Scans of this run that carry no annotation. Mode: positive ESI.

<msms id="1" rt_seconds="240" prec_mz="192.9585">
<mass_to_charge>174.9514 173.9628 151.9329 148.9707 146.9738 135.0771 135.0461 131.0038 113.0001</mass_to_charge>
<I>1.00 0.07 0.04 0.09 0.05 0.16 0.11 0.07 0.19</I>
</msms>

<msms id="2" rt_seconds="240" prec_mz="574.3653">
<mass_to_charge>572.4070 572.3419 571.1038 558.3556 553.0504 543.2582 537.0417 528.3407 526.7914 523.1929 473.1127 472.7762 462.0801 458.9928 450.7635 384.2054 371.1745 363.1646 330.2532 306.1714 262.1245 261.1692 248.0993 237.0789 235.1129 228.1276 205.1068 193.0492 177.1110 171.0664 161.0797 159.1006 149.0224 133.0801 101.0632 87.0423</mass_to_charge>
<I>0.26 0.22 0.39 0.52 0.25 0.48 0.42 0.28 0.21 0.35 0.42 0.51 0.29 0.31 0.45 0.41 0.30 0.48 0.42 0.26 0.45 0.26 0.38 0.46 0.38 0.34 0.38 1.00 0.45 0.42 0.36 0.49 0.39 0.25 0.42 0.63</I>
</msms>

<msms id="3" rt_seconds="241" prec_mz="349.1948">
<mass_to_charge>333.2105 332.1987 331.1932 331.0466 317.1781 303.2226 303.1960 303.1671 298.0295 290.1824 289.1791 286.1895 285.1862 276.1257 269.1905 267.1793 259.2125 258.1909 257.1906 246.1345 243.1723 228.1613 227.1796 223.1543 222.9671 220.9178 218.1608 217.1217 203.1406 203.0032 197.1331 190.0327 187.1116 172.1198 171.1154 89.0608</mass_to_charge>
<I>0.11 0.13 0.62 0.17 0.16 0.11 0.34 0.11 0.15 0.11 0.11 0.11 0.27 0.17 0.25 0.13 0.19 0.10 1.00 0.15 0.10 0.10 0.12 0.10 0.12 0.16 0.17 0.12 0.24 0.16 0.13 0.18 0.17 0.12 0.59 0.18</I>
</msms>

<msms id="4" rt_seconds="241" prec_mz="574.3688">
<mass_to_charge>572.3794 571.3167 567.6316 558.3439 557.3650 557.2759 528.3374 460.4848 439.1720 435.1795 415.2067 399.2666 387.1133 381.2031 380.2044 353.1710 341.2450 329.1700 325.1325 321.2010 304.1785 293.1889 292.0927 260.1709 258.1060 240.0907 237.0778 226.1087 224.0361 199.1237 193.0518 191.1221 155.0990 133.0864 123.0849 107.0502</mass_to_charge>
<I>0.47 0.83 0.55 0.43 0.73 0.41 0.46 0.50 0.39 0.31 0.33 0.60 0.48 0.48 0.45 0.42 0.33 0.52 0.33 0.33 0.51 0.37 0.56 0.33 0.33 0.48 0.40 0.41 0.85 0.75 0.83 0.48 1.00 0.38 0.67 0.50</I>
</msms>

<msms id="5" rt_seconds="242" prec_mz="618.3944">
<mass_to_charge>616.3073 613.7131 612.8242 602.3991 601.3824 595.0645 558.0074 535.9399 519.9538 485.1262 477.9929 416.9545 415.1758 413.9778 413.3065 379.2255 366.9083 365.2195 336.1098 333.1113 325.1209 317.1663 313.1027 310.7589 289.9441 283.1751 274.9353 270.9194 266.1154 221.1369 212.9102 149.0875 131.0697 103.0755 95.0853 87.0464</mass_to_charge>
<I>0.44 0.33 0.45 0.30 0.35 0.35 0.38 0.39 0.55 0.59 0.62 0.34 0.26 0.39 0.30 0.30 0.40 0.48 0.31 0.57 0.30 0.35 0.32 0.31 0.89 0.42 0.50 0.64 0.47 0.44 0.41 0.59 0.28 0.72 0.64 1.00</I>
</msms>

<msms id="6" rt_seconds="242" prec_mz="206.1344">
<mass_to_charge>188.1287 179.0622 178.1714 170.1181 133.0992 103.0732</mass_to_charge>
<I>1.00 0.29 0.29 0.46 0.37 0.31</I>
</msms>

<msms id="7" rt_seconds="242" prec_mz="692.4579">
<mass_to_charge>690.4608 676.4458 675.4451 667.1432 664.4175 657.4742 644.3945 604.2181 580.3006 578.6598 544.7600 542.3555 524.3159 516.2816 497.3344 471.3150 424.1092 423.2102 393.2496 387.2272 342.1548 341.2263 339.2379 326.0731 310.1736 265.1714 235.1578 230.1704 219.1569 219.1258 191.1146 161.1152 147.1004 133.1089 133.0886 99.0764</mass_to_charge>
<I>0.42 0.41 0.68 0.33 0.28 0.21 0.19 0.21 0.20 0.37 0.23 0.20 0.27 0.23 0.24 0.25 0.20 0.32 0.39 0.28 0.26 0.26 0.33 0.37 0.32 0.23 0.19 0.37 0.43 0.23 0.25 0.30 0.44 0.44 1.00 0.41</I>
</msms>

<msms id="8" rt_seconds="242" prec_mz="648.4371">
<mass_to_charge>646.4307 632.7560 632.4335 631.4274 631.0453 629.3495 605.0974 593.0512 580.7023 579.3182 573.3909 552.4158 533.0334 461.1273 453.1938 445.1852 443.1284 441.1046 428.2734 419.3934 395.2897 381.0638 376.2441 371.0968 361.1428 357.1513 349.1392 338.0177 307.1243 264.1817 248.1474 227.1433 205.1428 162.1173 157.1188 104.0766</mass_to_charge>
<I>1.00 0.30 0.48 0.55 0.46 0.47 0.38 0.48 0.38 0.27 0.65 0.34 0.78 0.33 0.35 0.28 0.62 0.51 0.33 0.52 0.36 0.92 0.50 0.41 0.35 0.25 0.30 0.23 0.30 0.35 0.30 0.64 0.48 0.60 0.38 0.82</I>
</msms>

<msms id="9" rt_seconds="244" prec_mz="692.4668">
<mass_to_charge>690.4631 689.3351 677.4393 675.4525 656.2844 635.7820 573.0798 564.2883 558.1188 518.1448 507.0836 496.3443 492.0956 491.1577 461.0995 429.2986 427.2458 423.2596 420.2153 383.2561 376.2003 365.2126 343.1964 333.1248 327.2096 305.0848 278.1920 265.1639 249.1807 245.1317 177.1142 161.0857 146.0544 133.0919 115.0372 87.0445</mass_to_charge>
<I>0.82 0.44 0.24 0.95 0.30 0.44 0.53 0.51 0.49 0.65 0.63 0.37 0.59 0.51 0.82 0.34 0.58 0.50 0.56 0.39 0.60 0.52 0.56 0.51 0.81 0.57 0.44 0.59 0.27 0.56 0.77 0.71 0.72 1.00 0.59 0.74</I>
</msms>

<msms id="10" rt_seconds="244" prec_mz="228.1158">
<mass_to_charge>181.1221 158.9616 83.0831</mass_to_charge>
<I>0.72 0.90 1.00</I>
</msms>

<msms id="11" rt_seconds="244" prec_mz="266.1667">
<mass_to_charge>249.1484 245.1495 225.1126 165.1585 162.9994 152.1377 95.0847</mass_to_charge>
<I>0.80 0.84 0.73 0.53 0.89 0.16 1.00</I>
</msms>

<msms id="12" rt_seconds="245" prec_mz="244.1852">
<mass_to_charge>244.1855 227.1858 227.1600 227.1377 226.2677 226.1800 225.7744 218.9526 199.1427 198.1874 187.1062 183.1387 180.1758 124.1110 122.0559</mass_to_charge>
<I>0.20 0.44 0.15 0.07 0.11 1.00 0.05 0.16 0.15 0.25 0.14 0.09 0.29 0.13 0.17</I>
</msms>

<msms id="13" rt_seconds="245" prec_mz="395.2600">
<mass_to_charge>393.1974 375.1800 373.2221 367.1704 355.2698 354.2288 349.1176 337.0956 331.1451 325.1259 321.2012 314.1873 285.1727 278.1885 275.1541 266.1748 259.0352 228.1199 227.0334 209.1241 203.1799 195.1099 189.1308 177.1092 173.1302 168.1111 155.0947 118.0863 109.0625</mass_to_charge>
<I>0.20 0.11 0.10 0.09 0.11 0.07 0.11 0.18 0.17 0.22 0.12 0.15 0.16 0.14 0.14 0.10 0.24 0.22 0.04 0.31 0.07 0.07 0.19 0.16 0.15 0.12 0.22 1.00 0.18</I>
</msms>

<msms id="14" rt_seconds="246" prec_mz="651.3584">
<mass_to_charge>649.4404 649.3204 643.3633 633.3973 627.2875 626.7753 608.9106 597.1356 591.2853 590.9235 569.3130 568.9651 556.0759 536.2744 523.9861 518.9628 486.1594 483.2135 444.0758 427.8998 426.1862 413.1774 375.2122 375.1745 369.1676 349.1076 338.2213 325.1435 305.1872 273.9885 265.1616 221.1404 193.0502 133.0835 97.0620 89.0604</mass_to_charge>
<I>0.15 0.21 0.15 0.21 0.22 0.14 0.11 0.18 0.29 0.08 0.20 0.25 0.10 0.12 0.23 0.16 0.15 0.16 0.18 0.18 0.20 0.23 0.20 0.15 0.22 0.26 0.16 0.23 0.21 0.32 0.33 0.18 1.00 0.21 0.28 0.40</I>
</msms>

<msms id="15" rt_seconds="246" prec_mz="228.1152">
<mass_to_charge>212.1750 209.1456</mass_to_charge>
<I>1.00 0.57</I>
</msms>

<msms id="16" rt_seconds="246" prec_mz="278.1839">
<mass_to_charge>234.1352 233.1312 231.1209 218.1097 206.1048 205.0983 204.0916 203.0875 193.1006 192.0906 191.0862 179.0853 178.0780 155.0843 117.0707 115.0577 105.0678 91.0524</mass_to_charge>
<I>0.28 1.00 0.04 0.19 0.04 0.12 0.23 0.09 0.07 0.10 0.32 0.12 0.15 0.11 0.24 0.04 0.10 0.17</I>
</msms>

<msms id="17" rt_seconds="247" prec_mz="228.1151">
<mass_to_charge>189.0574 187.1004 143.0905</mass_to_charge>
<I>1.00 0.93 0.54</I>
</msms>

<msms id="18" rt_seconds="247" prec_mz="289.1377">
<mass_to_charge>287.1394 275.9915 271.2055 271.1488 244.1383 243.1488 240.8109 228.1190 207.0970 187.8701 173.0625 171.0837 162.0595 161.0561</mass_to_charge>
<I>0.27 0.18 0.34 0.46 0.35 0.43 0.35 0.49 0.58 0.13 1.00 0.48 0.28 0.82</I>
</msms>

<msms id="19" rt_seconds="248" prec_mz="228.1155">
<mass_to_charge>228.1190 191.1839 184.1085 182.9991 175.1096 174.1174 163.9374 154.0067 101.9368</mass_to_charge>
<I>1.00 0.15 0.06 0.05 0.09 0.15 0.15 0.08 0.06</I>
</msms>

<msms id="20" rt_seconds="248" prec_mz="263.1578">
<mass_to_charge>263.1601 241.0880 218.1612 217.1577 217.0813 211.9520 206.1426 200.1485 199.1491 184.1261 173.1420 154.9927 135.1146</mass_to_charge>
<I>1.00 0.09 0.07 0.69 0.10 0.04 0.09 0.07 0.07 0.07 0.08 0.09 0.09</I>
</msms>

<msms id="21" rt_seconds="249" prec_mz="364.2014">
<mass_to_charge>349.1597 347.1912 346.2040 334.2135 333.2104 331.1577 324.0839 317.2050 317.1752 316.2006 304.1915 304.1588 301.1396 283.1675 283.0947 273.1689 271.2056 270.1991 256.1804 255.1727 255.1361 231.1340 218.1765 217.1353 209.1358 202.1592 202.1158 185.1228 179.1131 168.1050 165.0918 163.1166 162.1004 160.0673 135.1324 122.0967</mass_to_charge>
<I>0.15 0.14 0.56 0.24 0.27 0.15 0.21 0.94 0.25 1.00 0.15 0.18 0.18 0.20 0.15 0.21 0.39 0.13 0.31 0.58 0.16 0.16 0.17 0.18 0.18 0.14 0.16 0.13 0.17 0.27 0.19 0.25 0.30 0.28 0.15 0.19</I>
</msms>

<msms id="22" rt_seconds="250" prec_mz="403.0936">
<mass_to_charge>386.1013 385.0925 361.2138 361.0821 360.0763 359.1533 359.0739 356.3100 349.2100 342.2499 342.0762 341.0641 340.9849 339.8497 313.0816 303.1957 298.0382 297.0461 289.0560 285.1873 256.1165 255.8696 247.1354 245.1410 239.0810 238.0810 237.0737 229.0838 224.0886 194.0503 193.1006 193.0490 157.0866 149.0266 101.0949 87.0463</mass_to_charge>
<I>0.05 0.66 0.03 0.05 0.06 0.02 0.40 0.02 0.02 0.03 0.05 0.30 0.02 0.02 0.05 0.04 0.03 0.02 0.04 0.02 0.02 0.02 0.03 0.03 0.04 0.12 0.35 0.03 0.02 0.06 0.04 1.00 0.03 0.10 0.02 0.03</I>
</msms>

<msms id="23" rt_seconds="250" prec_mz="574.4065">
<mass_to_charge>572.3636 558.3832 558.2917 557.3842 555.2492 544.3578 533.8842 485.7486 484.3991 483.8274 482.3483 481.3307 480.1753 475.0023 473.0185 463.2182 449.0818 447.0629 436.9863 427.2784 427.1100 393.1902 385.1727 370.2178 361.2101 350.1959 327.1945 317.1605 282.1114 277.2116 256.3002 251.1463 205.1458 200.0103 117.0674 91.0526</mass_to_charge>
<I>0.12 0.16 0.11 1.00 0.30 0.22 0.23 0.06 0.11 0.25 0.28 0.22 0.17 0.22 0.20 0.23 0.12 0.28 0.17 0.06 0.22 0.20 0.13 0.26 0.18 0.25 0.24 0.25 0.21 0.21 0.05 0.30 0.29 0.28 0.34 0.07</I>
</msms>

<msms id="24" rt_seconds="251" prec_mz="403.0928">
<mass_to_charge>401.2129 387.2379 386.1430 386.0929 385.1409 385.0932 367.2088 364.1677 360.0934 359.0746 359.0027 350.2015 349.2012 343.1899 341.0651 314.0714 313.0722 302.1857 297.0361 269.0411 265.1447 261.1809 246.9457 238.0812 237.0766 226.0532 225.0536 219.0616 195.0632 194.0555 193.1432 193.0486 153.0678 149.0281 117.0909 89.0588</mass_to_charge>
<I>0.03 0.04 0.04 0.21 0.05 0.79 0.06 0.03 0.03 0.45 0.03 0.03 0.10 0.03 0.33 0.03 0.04 0.03 0.05 0.06 0.03 0.03 0.03 0.06 0.60 0.03 0.03 0.03 0.03 0.19 0.03 1.00 0.03 0.07 0.03 0.03</I>
</msms>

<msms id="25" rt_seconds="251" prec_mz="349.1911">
<mass_to_charge>347.1822 333.2116 332.2685 332.1866 331.1870 322.2166 315.1919 303.2351 303.1970 296.2336 289.1516 286.1933 285.1783 275.1284 268.2020 267.1711 259.2050 259.1717 258.1934 257.1943 239.1834 206.1382 195.1036 188.1245 173.1379 172.1194 171.1281 159.1252 159.0816 154.0769 153.0935 149.1326 131.0692 118.0863 105.0332 101.0631</mass_to_charge>
<I>0.15 0.13 0.09 0.11 0.60 0.10 0.11 0.10 0.28 0.10 0.14 0.10 0.55 0.15 0.14 0.23 0.12 0.12 0.19 1.00 0.18 0.25 0.11 0.10 0.11 0.21 0.17 0.15 0.14 0.14 0.09 0.13 0.14 0.09 0.14 0.17</I>
</msms>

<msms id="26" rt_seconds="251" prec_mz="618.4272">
<mass_to_charge>616.4248 601.3969 583.9467 561.0040 552.8889 540.0084 537.2834 524.3359 487.8403 463.1336 459.2914 450.2227 411.2577 377.1880 375.2123 374.0489 371.9991 365.2244 331.9519 309.9529 292.1277 279.0807 262.1367 259.0999 248.9205 229.9235 229.0616 219.1610 214.1251 209.1389 207.9246 189.9502 161.1190 159.0977 134.0816 89.0629</mass_to_charge>
<I>0.59 0.44 0.56 0.44 0.70 0.61 0.51 0.50 0.57 0.53 0.62 0.64 0.44 0.50 0.50 0.59 0.45 0.44 0.49 0.57 0.71 0.55 0.70 0.77 0.63 0.64 0.75 1.00 0.82 0.54 0.76 0.69 0.57 0.51 0.86 0.66</I>
</msms>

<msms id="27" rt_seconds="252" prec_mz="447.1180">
<mass_to_charge>445.2788 445.2205 444.2725 431.2752 431.1236 430.1141 429.6710 429.3008 429.1187 428.0115 400.1789 400.0956 399.1272 386.0952 385.1484 385.0892 367.1824 363.2212 359.1200 359.0617 342.0674 341.0630 326.0715 238.0866 237.0753 235.1536 225.0594 194.0498 193.0474 189.0588 180.0633 177.0535 140.0695 134.1043 133.0827 90.0677</mass_to_charge>
<I>0.07 0.05 0.06 0.08 0.08 0.23 0.04 0.04 0.52 0.05 0.04 0.04 0.04 0.16 0.04 0.61 0.04 0.05 0.05 0.11 0.05 0.09 0.05 0.05 1.00 0.05 0.04 0.05 0.48 0.05 0.04 0.04 0.08 0.05 0.05 0.05</I>
</msms>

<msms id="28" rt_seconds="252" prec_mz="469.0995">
<mass_to_charge>457.2236 451.0942 450.8088 444.0927 435.2337 435.1280 429.0326 423.2184 420.1561 405.8989 403.0777 392.1854 349.1705 307.1144 237.0780 228.1231 203.2105 201.1589 196.8612 195.0507 189.0494 177.1131 147.1071 133.0840</mass_to_charge>
<I>0.33 0.19 0.57 0.34 0.35 0.34 0.45 0.23 0.40 0.37 0.33 0.37 0.61 0.26 1.00 0.49 0.46 0.48 0.30 0.39 0.57 0.57 0.55 0.50</I>
</msms>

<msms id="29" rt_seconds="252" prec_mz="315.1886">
<mass_to_charge>315.1927 297.1888 295.2081 287.2017 275.1638 273.1875 273.1475 252.1754 237.1240 223.1553 213.1268 211.1485 209.1178 195.1146 193.1238 191.1069 188.1115 187.1137 184.1217 175.1151 173.1316 157.1189 147.0827 133.1007 121.1115 119.0876 107.1380 107.0830</mass_to_charge>
<I>1.00 0.12 0.05 0.15 0.04 0.11 0.12 0.09 0.10 0.15 0.10 0.08 0.09 0.18 0.11 0.22 0.09 0.12 0.10 0.12 0.08 0.08 0.13 0.09 0.12 0.10 0.04 0.12</I>
</msms>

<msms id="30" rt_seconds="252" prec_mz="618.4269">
<mass_to_charge>616.4749 616.4185 616.3462 615.4182 602.4066 601.4090 575.2585 567.3224 563.0156 561.1063 558.0187 509.0069 483.2213 481.3384 477.9935 462.1067 455.9813 441.2991 435.9757 404.2295 403.0832 373.1929 351.2488 329.2123 291.9114 281.0800 274.9610 265.2264 264.1824 237.1340 228.8986 221.1302 219.1613 186.9656 147.1006 103.0611</mass_to_charge>
<I>0.42 0.51 0.65 0.68 0.71 0.87 0.39 0.55 0.46 0.69 0.60 0.38 0.58 0.46 0.46 0.99 0.73 0.79 0.41 0.78 0.54 0.53 0.68 0.68 1.00 0.61 0.61 0.86 0.51 0.40 0.69 0.82 0.69 0.99 0.69 0.75</I>
</msms>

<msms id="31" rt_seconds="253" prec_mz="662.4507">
<mass_to_charge>660.3475 646.4417 645.4374 642.3361 627.3128 627.0387 625.3181 461.1028 455.2245 451.0731 449.2536 445.2557 433.1725 423.1050 421.2017 411.1365 379.2774 375.2314 372.1779 368.2251 359.1894 344.2174 324.1693 261.1042 253.1328 250.1766 249.1705 199.0938 177.1070 163.1213 160.0466 147.1020 145.1170 133.0875 103.0427 101.0584</mass_to_charge>
<I>0.31 0.38 0.64 0.37 0.38 0.48 0.70 0.29 0.29 0.29 0.33 0.54 0.50 0.36 0.47 0.31 0.39 0.37 0.37 0.47 0.47 0.62 0.48 0.77 0.49 0.33 0.41 0.61 0.87 0.38 0.62 0.67 0.72 1.00 0.72 0.49</I>
</msms>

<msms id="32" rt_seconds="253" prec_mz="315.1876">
<mass_to_charge>313.2166 300.1828 299.1997 297.1876 285.1861 284.1304 283.0559 272.0905 271.2026 269.1885 267.1880 261.2215 259.1326 257.9532 255.1294 252.1828 251.1790 239.1839 227.1507 225.1315 213.1613 213.1281 213.0840 209.1189 207.8742 196.1190 195.1164 189.1239 187.1126 185.1360 182.0928 181.1210 171.1124 169.0872 161.0939 157.1002</mass_to_charge>
<I>0.35 0.65 0.29 0.83 0.43 0.17 0.44 0.30 0.73 1.00 0.30 0.15 0.73 0.47 0.54 0.88 0.29 0.49 0.32 0.55 0.16 0.33 0.55 0.89 0.32 0.39 0.52 0.37 0.76 0.45 0.21 0.44 0.57 0.39 0.55 0.41</I>
</msms>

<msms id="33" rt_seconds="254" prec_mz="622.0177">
<mass_to_charge>619.4540 618.4410 600.7993 583.0786 559.0009 540.0032 523.0365 517.8592 496.9800 477.9873 475.9971 473.1942 455.9819 439.8796 417.2112 413.9755 413.9300 411.9883 405.1970 391.9779 389.1879 369.6726 355.1841 343.1090 343.0097 319.8436 319.1760 311.9576 293.1976 288.9235 287.9389 254.9236 249.9853 248.9788 229.9266 220.1682</mass_to_charge>
<I>0.82 0.55 0.40 0.35 0.42 1.00 0.53 0.52 0.37 0.57 0.37 0.46 0.36 0.45 0.51 0.45 0.37 0.36 0.57 0.49 0.36 0.47 0.36 0.84 0.34 0.51 0.37 0.38 0.36 0.36 0.36 0.39 0.40 0.36 0.38 0.43</I>
</msms>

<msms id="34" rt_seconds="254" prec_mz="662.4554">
<mass_to_charge>662.4623 660.4277 659.4067 646.6142 646.4325 646.2557 645.4287 637.2841 637.0840 601.3405 589.5190 560.1802 501.1269 485.0947 480.8178 421.2616 421.0612 414.7240 405.2190 383.1150 377.1012 340.1542 318.1495 297.1495 295.1453 283.1782 268.1680 251.0428 209.1009 191.1250 177.1118 157.0975 147.1063 134.0886 133.0899 117.0556</mass_to_charge>
<I>1.00 0.15 0.16 0.11 0.10 0.17 0.18 0.10 0.11 0.10 0.19 0.13 0.13 0.13 0.10 0.10 0.14 0.12 0.11 0.10 0.11 0.13 0.13 0.15 0.13 0.11 0.11 0.14 0.17 0.14 0.17 0.15 0.11 0.12 0.11 0.13</I>
</msms>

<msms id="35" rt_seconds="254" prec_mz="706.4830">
<mass_to_charge>704.9381 703.4492 703.3618 690.4628 689.4140 679.4034 672.2633 649.3343 644.0548 630.2275 628.4675 615.5273 594.2968 583.3661 560.9718 555.2130 553.3011 545.0557 500.1185 467.1425 466.1070 441.1877 423.2872 407.2025 406.2545 405.0550 351.2488 343.1621 326.1690 321.1852 250.1763 228.1461 177.1092 164.9205 158.9090 103.0744</mass_to_charge>
<I>0.51 0.23 0.22 0.37 0.27 0.25 0.22 0.30 0.26 0.29 0.29 0.27 0.35 0.39 0.23 0.36 0.29 0.24 0.33 0.59 0.24 0.31 0.33 0.37 0.27 0.40 0.24 0.30 0.32 0.23 0.47 0.40 0.40 0.26 0.24 1.00</I>
</msms>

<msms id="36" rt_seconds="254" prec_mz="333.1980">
<mass_to_charge>331.1978 331.1159 315.1931 313.1857 287.1988 275.1368 270.1856 269.1932 267.1715 260.1420 252.1805 244.0792 220.1015 219.1416 208.8541 207.9230 203.1128 201.1190 196.0605 192.9570 135.0756 129.0699</mass_to_charge>
<I>0.31 0.10 0.60 0.29 0.20 0.24 0.17 1.00 0.24 0.26 0.20 0.19 0.21 0.21 0.33 0.29 0.29 0.19 0.26 0.29 0.27 0.43</I>
</msms>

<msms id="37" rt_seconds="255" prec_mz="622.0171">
<mass_to_charge>620.3112 619.4680 618.4111 605.8046 602.4241 593.3635 587.3636 585.3422 540.0004 538.0015 517.2346 501.2449 476.0030 455.0695 419.2658 419.2175 413.9742 402.1999 393.9702 385.0337 359.2100 353.9521 333.9514 331.9478 329.9558 291.9399 279.1940 269.2484 265.1573 247.9308 233.1712 229.1212 227.9288 193.0510 184.1101 133.0854</mass_to_charge>
<I>0.51 0.36 0.50 0.50 0.42 0.46 0.59 0.35 0.80 0.63 0.52 0.55 0.34 0.41 0.53 0.34 0.40 0.40 1.00 0.45 0.45 0.41 0.89 0.48 0.45 0.66 0.39 0.34 0.55 0.47 0.52 0.60 0.45 0.35 0.62 0.93</I>
</msms>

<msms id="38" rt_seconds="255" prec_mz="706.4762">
<mass_to_charge>701.9273 690.4677 688.0833 670.7614 670.2693 664.3170 632.2676 549.3310 532.9509 507.2742 483.8253 432.2071 399.0219 373.2010 371.2719 360.1746 354.1399 347.1648 339.9868 331.1519 323.1603 291.1158 278.1205 277.1619 255.2097 232.1401 231.1557 227.1068 219.1525 192.1465 190.1202 155.0997 147.0997 143.1121 103.0709 87.0463</mass_to_charge>
<I>0.84 0.53 0.67 0.53 0.52 0.59 0.56 0.54 0.67 0.68 0.48 0.45 0.47 0.43 0.59 0.61 0.58 0.58 0.42 0.43 0.56 1.00 0.47 0.56 0.59 0.62 0.69 0.59 0.75 0.50 0.50 1.00 0.72 0.91 0.65 0.90</I>
</msms>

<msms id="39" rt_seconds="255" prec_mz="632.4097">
<mass_to_charge>625.3190 616.4033 615.4032 613.3550 604.2175 597.3878 577.2170 572.1611 558.9357 495.3036 447.9684 447.0200 429.2375 413.0150 403.0168 381.1635 377.1875 361.1577 354.2354 345.1738 342.2167 338.1343 323.1967 308.1808 297.1858 288.8654 279.1573 249.1676 219.1217 219.0806 162.1165 161.1198 148.1001 140.0734 131.0692 101.0571</mass_to_charge>
<I>0.47 1.00 0.78 0.37 0.51 0.36 0.51 0.29 0.28 0.39 0.27 0.39 0.27 0.26 0.42 0.47 0.29 0.47 0.35 0.45 0.36 0.40 0.33 0.53 0.36 0.29 0.67 0.28 0.33 0.49 0.35 0.42 0.45 0.51 0.44 0.84</I>
</msms>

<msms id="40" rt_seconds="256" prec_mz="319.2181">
<mass_to_charge>302.2147 301.2146 301.1848 289.2182 278.1853 277.1840 275.2324 274.2242 273.2209 272.1749 264.1668 255.2109 245.2213 217.1564 215.1801 213.1609 204.1813 203.1783 202.1743 199.1471 193.1208 187.1569 174.1406 173.1408 167.1455 167.0054 159.1173 151.1127 149.1261 147.1195 139.1124 121.0980 119.0878 109.0995 91.0553 81.0848</mass_to_charge>
<I>0.15 0.66 0.08 0.09 0.09 0.19 0.09 0.30 1.00 0.10 0.09 0.34 0.10 0.14 0.18 0.12 0.08 0.32 0.18 0.24 0.16 0.13 0.08 0.11 0.08 0.13 0.09 0.14 0.08 0.13 0.08 0.12 0.14 0.09 0.08 0.09</I>
</msms>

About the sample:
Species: Homo sapiens
MS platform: maXis
Preparation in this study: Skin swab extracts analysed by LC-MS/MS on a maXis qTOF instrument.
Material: skin swab extract
Dataset: skin swabs
